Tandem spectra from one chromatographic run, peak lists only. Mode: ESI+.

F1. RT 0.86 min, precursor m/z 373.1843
373.1847 999
203.0557 110

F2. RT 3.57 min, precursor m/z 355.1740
355.1742 999
282.0784 27
270.0804 26
268.0645 41
261.0644 29
192.0652 29
173.0617 56
138.0576 35
131.0535 26
123.0464 121

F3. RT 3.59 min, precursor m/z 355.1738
355.1733 999
293.0832 48
203.0538 260
162.0568 59
149.0130 71

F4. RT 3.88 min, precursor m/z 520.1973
520.1985 999
504.1953 154
461.1879 155
460.1743 303
442.1645 381
309.0803 182
295.1180 201
294.1136 215
139.0404 280
123.0457 184

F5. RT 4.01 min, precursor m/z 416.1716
315.1218 48
286.0860 28
273.1139 36
271.0979 48
164.0856 33
163.0761 36
153.0553 143
103.0593 59
102.0565 999
74.0625 133

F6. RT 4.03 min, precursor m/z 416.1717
286.0826 28
285.0778 24
273.1159 25
271.0966 39
164.0834 41
163.0753 31
153.0557 149
103.0596 60
102.0565 999
74.0626 170

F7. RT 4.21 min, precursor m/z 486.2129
486.2118 368
469.2072 290
468.2027 999
299.0921 449
168.1019 164
164.0842 162
160.0999 195
153.0560 183
149.0602 108
147.0450 114

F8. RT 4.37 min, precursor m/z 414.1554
341.1393 57
236.0969 53
235.0954 172
218.0871 321
217.0844 999
162.0694 64
153.0536 158
149.0596 144
131.0481 140
102.0586 134

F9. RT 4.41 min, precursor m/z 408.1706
241.0399 492
237.0068 149
223.0287 836
217.0838 430
205.0176 718
187.0069 417
149.0603 762
132.0536 119
131.0501 999
103.0560 321

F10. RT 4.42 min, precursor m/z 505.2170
353.0703 217
241.0392 429
237.0076 172
223.0285 656
205.0182 504
187.0076 243
150.0623 99
149.0606 999
131.0502 851
103.0563 180

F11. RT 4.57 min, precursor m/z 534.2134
534.2122 521
475.1954 322
474.1924 999
443.1700 105
442.1665 338
430.1613 125
429.1575 286
428.1509 287
320.1291 310
153.0555 135

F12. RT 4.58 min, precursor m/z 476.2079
476.2077 999
243.0645 48
176.1074 73
174.0922 157
163.0959 62
162.0915 391
160.0761 39
149.0609 111
131.0506 79
123.0450 87

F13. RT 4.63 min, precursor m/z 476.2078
476.2078 999
390.1696 102
289.0533 78
283.0958 69
176.1065 386
162.0921 701
153.0566 79
149.0610 65
131.0507 71
123.0459 133

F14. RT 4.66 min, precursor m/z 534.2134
534.2130 999
475.1931 168
474.1928 497
443.1713 154
442.1678 441
428.1506 103
350.1379 103
320.1295 207
294.1145 103
153.0558 364

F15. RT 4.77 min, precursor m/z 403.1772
308.1057 999
307.0954 333
298.0846 484
295.0990 482
293.0802 413
283.0619 474
267.1015 370
263.0709 379
256.0722 391
235.0749 331

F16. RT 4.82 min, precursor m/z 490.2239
490.2235 999
295.0978 42
283.0948 38
243.0660 43
225.0560 53
176.1081 190
163.0959 63
162.0926 712
160.0767 37
123.0452 99

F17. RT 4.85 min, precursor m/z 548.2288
548.2283 435
489.2107 328
488.2070 999
443.1687 114
442.1660 392
430.1624 155
429.1559 329
428.1502 351
321.1330 97
320.1287 262

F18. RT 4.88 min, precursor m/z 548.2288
548.2287 402
489.2101 301
488.2080 999
443.1707 135
442.1655 356
430.1642 123
429.1548 302
428.1527 287
320.1265 225
167.0715 94

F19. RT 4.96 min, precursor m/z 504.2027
504.2027 83
337.1274 192
336.1241 999
319.1179 51
318.1148 128
309.1301 152
308.1288 536
290.1172 52
167.0709 63
123.0464 271

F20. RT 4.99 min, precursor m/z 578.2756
578.2747 792
533.2383 338
532.2325 999
488.2047 290
487.1972 119
486.1942 262
474.1879 112
473.1808 272
472.1762 319
442.1631 110

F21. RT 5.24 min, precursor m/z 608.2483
606.2973 65
459.1802 69
299.0976 61
283.1019 106
149.0609 96
145.0650 88
133.0701 92
132.0660 999
130.0860 119
88.0416 60

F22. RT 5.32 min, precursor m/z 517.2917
295.0908 112
236.0540 69
187.0769 93
153.0563 71
146.0454 122
145.0616 999
128.0362 286
123.0448 105
117.0677 66
100.0401 107

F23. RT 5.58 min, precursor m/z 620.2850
558.0162 334
541.0099 115
540.0059 999
477.9908 377
475.9942 241
455.9883 175
415.9727 132
413.9771 144
393.9711 213
144.1027 345

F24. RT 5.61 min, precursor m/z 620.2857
558.0180 397
540.0064 999
477.9901 410
475.9944 239
455.9871 187
415.9727 135
413.9774 162
393.9697 212
144.1028 200
88.0412 233

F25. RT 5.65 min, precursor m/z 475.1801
433.1523 433
405.1605 269
404.1499 259
299.0900 249
243.0662 352
163.0746 265
162.0675 999
161.0613 268
147.0437 256
145.0654 223

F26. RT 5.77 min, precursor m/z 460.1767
420.1403 93
419.1375 307
268.0929 191
267.0897 999
239.0949 65

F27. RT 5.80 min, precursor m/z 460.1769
420.1398 142
419.1339 313
401.1256 65
389.2237 85
269.0845 70
268.0933 269
267.0897 999
147.0452 121
145.0669 107
123.0434 82

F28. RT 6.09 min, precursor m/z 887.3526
446.1871 58
445.1865 332
444.1820 999
404.1462 57
403.1431 239
376.1495 112
375.1478 522
358.1436 71
347.1534 30
318.1127 116

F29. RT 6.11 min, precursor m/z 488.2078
447.1701 574
402.1694 501
402.1354 488
401.1284 443
374.1379 436
373.1326 914
362.1403 551
345.1365 999
330.1117 364
316.0991 389

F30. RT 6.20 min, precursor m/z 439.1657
403.1373 48
400.1334 33
399.1298 245
398.1259 999
269.1059 33
255.0938 57
215.0674 27
186.0668 79
171.0448 27
147.0444 31

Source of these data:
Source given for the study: food metagenome
Instrument: maXis
Extract: ethanol-water (19:1)
Food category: food_source_plant
Material: Betel_nut_leaf
Setting: solid material, frozen
Method: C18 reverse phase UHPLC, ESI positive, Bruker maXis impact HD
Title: GFOP - Food - Beverage - Data set 1
Repository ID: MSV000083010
